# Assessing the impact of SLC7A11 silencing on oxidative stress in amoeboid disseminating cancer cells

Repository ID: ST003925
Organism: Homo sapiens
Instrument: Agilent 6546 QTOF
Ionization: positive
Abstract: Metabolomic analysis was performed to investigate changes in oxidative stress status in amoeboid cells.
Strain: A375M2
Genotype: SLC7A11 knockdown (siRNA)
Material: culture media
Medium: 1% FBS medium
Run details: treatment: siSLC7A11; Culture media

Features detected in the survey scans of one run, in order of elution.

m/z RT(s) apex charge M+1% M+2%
130.049 508 2.7e4 - - -
125.539 508 2.6e4 - - -
905.260 508 2.2e4 1 49 -
379.194 508 2.2e4 1 27 -
486.107 508 1.8e4 1 26 -
317.073 508 1.6e4 1 25 -
618.104 508 1.5e4 1 18 -
140.001 508 1.4e4 - - -
678.031 508 1.3e4 1 26 -
662.067 508 1.1e4 1 32 -
267.094 508 1.0e4 - - -
313.101 508 1.0e4 - - -
102.054 508 9.6e3 - - -
853.990 508 8.8e3 1 36 30
178.070 508 8.6e3 - - -
132.042 508 8.1e3 - - -
134.052 508 8.0e3 - - -
121.990 508 7.8e3 - - -
169.132 508 7.4e3 - - -
927.239 508 6.7e3 - - -
399.914 508 6.1e3 - - -
148.049 509 4.7e4 - - -
480.091 509 4.0e4 1 24 -
255.131 509 2.0e4 1 17 -
186.006 509 1.5e4 - - -
640.083 509 1.4e4 1 32 -
119.035 509 1.3e4 - - -
832.014 509 1.1e4 1 33 -
108.054 509 1.1e4 - - -
290.100 509 1.1e4 1 28 -
148.059 509 1.0e4 - - -
250.070 509 8.8e3 - - -
294.104 509 8.0e3 - - -
693.999 509 7.9e3 - - -
148.551 509 7.7e3 - - -
794.068 509 7.4e3 - - -
159.034 509 6.9e3 - - -
869.962 509 6.8e3 1 26 -
921.225 509 6.7e3 1 60 -
335.083 509 6.0e3 - - -
306.188 510 1.3e4 - - -
185.069 510 9.0e3 - - -
176.068 510 7.4e3 - - -
440.093 510 6.2e3 - - -
167.996 510 6.2e3 - - -
155.080 510 6.1e3 - - -
275.107 511 1.9e4 - - -
333.152 511 1.2e4 - - -
293.108 511 1.2e4 1 31 -
476.201 511 1.1e4 - - -
323.132 511 8.0e3 - - -
854.002 511 7.1e3 - - -
531.164 511 6.7e3 1 42 -
349.136 511 6.2e3 - - -
156.064 512 1.4e4 - - -
644.966 512 6.8e3 - - -
255.106 512 6.5e3 - - -
293.042 513 3.1e4 - - -
469.004 513 2.6e4 1 15 -
299.059 513 2.3e4 - - -
198.939 513 1.6e4 - - -
506.951 513 9.3e3 - - -
361.134 514 9.2e3 1 38 -
110.059 514 8.8e3 - - -
110.007 514 7.0e3 - - -
219.006 514 6.1e3 - - -
249.155 515 2.5e4 1 16 -
450.808 515 7.1e3 - - -
109.942 516 1.1e4 - - -
126.935 516 9.7e3 - - -
124.075 517 3.4e4 - - -
122.070 517 2.0e4 - - -
261.142 517 1.9e4 1 18 24
170.080 517 1.3e4 - - -
317.109 517 1.2e4 - - -
132.101 517 1.2e4 - - -
106.064 517 1.2e4 - - -
218.887 517 9.4e3 - - -
438.195 517 9.2e3 1 35 -
102.942 517 6.4e3 - - -
202.085 518 1.6e4 - - -
184.074 518 1.3e4 - - -
117.930 518 1.3e4 - - -
585.369 518 1.1e4 - - -
339.152 518 7.9e3 - - -
239.965 518 7.2e3 - - -
456.823 518 6.9e3 - - -
156.079 518 6.4e3 - - -
372.868 519 6.1e3 - - -
252.863 520 1.1e4 - - -
450.114 521 1.4e4 1 29 -
202.923 521 1.2e4 - - -
284.008 522 4.3e4 1 9 -
135.969 522 3.7e4 - - -
109.012 522 3.2e4 1 15 14
152.054 522 2.4e4 1 19 18
377.994 522 2.1e4 1 24 27
242.915 522 2.0e4 - - -
383.127 522 1.9e4 - - -
166.016 522 1.5e4 - - -
198.059 522 1.5e4 - - -
613.014 522 1.5e4 - - -
551.043 522 1.4e4 1 19 -
212.075 522 1.4e4 1 20 15
461.958 522 1.4e4 - - -
150.039 522 1.4e4 - - -
258.004 522 1.3e4 - - -
591.914 522 1.2e4 - - -
310.018 522 1.1e4 - - -
353.099 522 8.4e3 - - -
399.987 522 8.2e3 - - -
138.021 522 7.8e3 - - -
378.007 522 7.8e3 - - -
613.895 522 7.2e3 - - -
409.939 522 6.9e3 - - -
264.897 522 6.5e3 - - -
136.006 522 6.2e3 - - -
455.940 522 6.2e3 - - -
110.974 522 6.0e3 - - -
140.069 523 2.8e4 - - -
529.062 523 2.5e4 1 23 -
164.000 523 2.5e4 - - -
337.134 523 2.3e4 1 21 -
742.970 523 1.8e4 1 21 -
276.019 523 1.8e4 2 30 -
569.931 523 1.5e4 - - -
122.044 523 1.4e4 - - -
164.088 523 1.3e4 - - -
338.001 523 1.1e4 1 27 20
515.073 523 1.0e4 - - -
442.142 523 9.6e3 - - -
100.027 523 9.6e3 - - -
246.024 523 9.0e3 - - -
597.035 523 8.3e3 - - -
726.994 523 7.9e3 1 28 38
607.876 523 7.7e3 - - -
284.509 523 7.0e3 2 53 -
200.019 523 6.8e3 - - -
214.014 523 6.6e3 - - -
141.038 523 6.6e3 - - -
229.152 523 6.2e3 - - -
356.011 524 4.4e4 1 26 22
353.978 524 4.0e4 1 13 -
430.148 524 3.8e4 - - -
547.951 524 2.2e4 1 12 -
152.037 524 1.2e4 - - -
585.898 524 1.2e4 - - -
387.961 524 9.9e3 - - -
124.060 524 7.0e3 - - -
394.106 524 6.8e3 - - -
389.075 524 6.5e3 - - -
169.064 525 1.5e4 2 35 -
120.011 525 1.4e4 - - -
127.064 525 1.4e4 - - -
771.096 525 1.3e4 1 42 -
122.026 525 8.8e3 - - -
375.981 525 7.5e3 - - -
112.045 525 6.3e3 - - -
275.157 525 6.1e3 - - -
122.070 526 3.5e4 - - -
297.139 526 1.2e4 - - -
755.118 526 9.2e3 1 48 32
123.078 526 9.1e3 - - -
598.052 526 9.0e3 - - -
253.109 526 8.7e3 - - -
179.050 526 7.2e3 - - -
541.209 527 3.1e4 1 43 22
576.077 527 2.7e4 1 25 -
410.186 527 2.3e4 1 20 -
562.088 527 1.3e4 1 27 -
475.128 527 1.1e4 - - -
374.913 527 9.9e3 - - -
614.023 527 8.7e3 1 36 -
557.021 527 7.4e3 - - -
469.112 527 6.2e3 - - -
384.137 528 3.8e4 1 39 26
557.187 528 3.3e4 1 26 9
141.056 528 3.3e4 - - -
651.218 528 1.9e4 1 40 -
623.092 528 1.8e4 1 27 -
431.164 528 1.8e4 1 29 -
594.966 528 1.7e4 1 24 -
140.048 528 1.5e4 - - -
447.130 528 1.4e4 - - -
635.240 528 1.3e4 1 43 -
243.050 528 1.3e4 - - -
1031.269 528 1.2e4 1 54 -
588.225 528 1.1e4 1 53 28
416.087 528 1.1e4 - - -
160.084 528 9.8e3 - - -
147.070 528 9.4e3 - - -
607.114 528 9.0e3 1 44 55
102.045 528 7.8e3 - - -
821.033 528 7.0e3 - - -
122.035 528 6.8e3 - - -
381.058 528 6.7e3 - - -
160.074 529 4.8e4 1 14 -
116.048 529 4.6e4 - - -
189.081 529 3.8e4 - - -
419.005 529 2.5e4 1 22 -
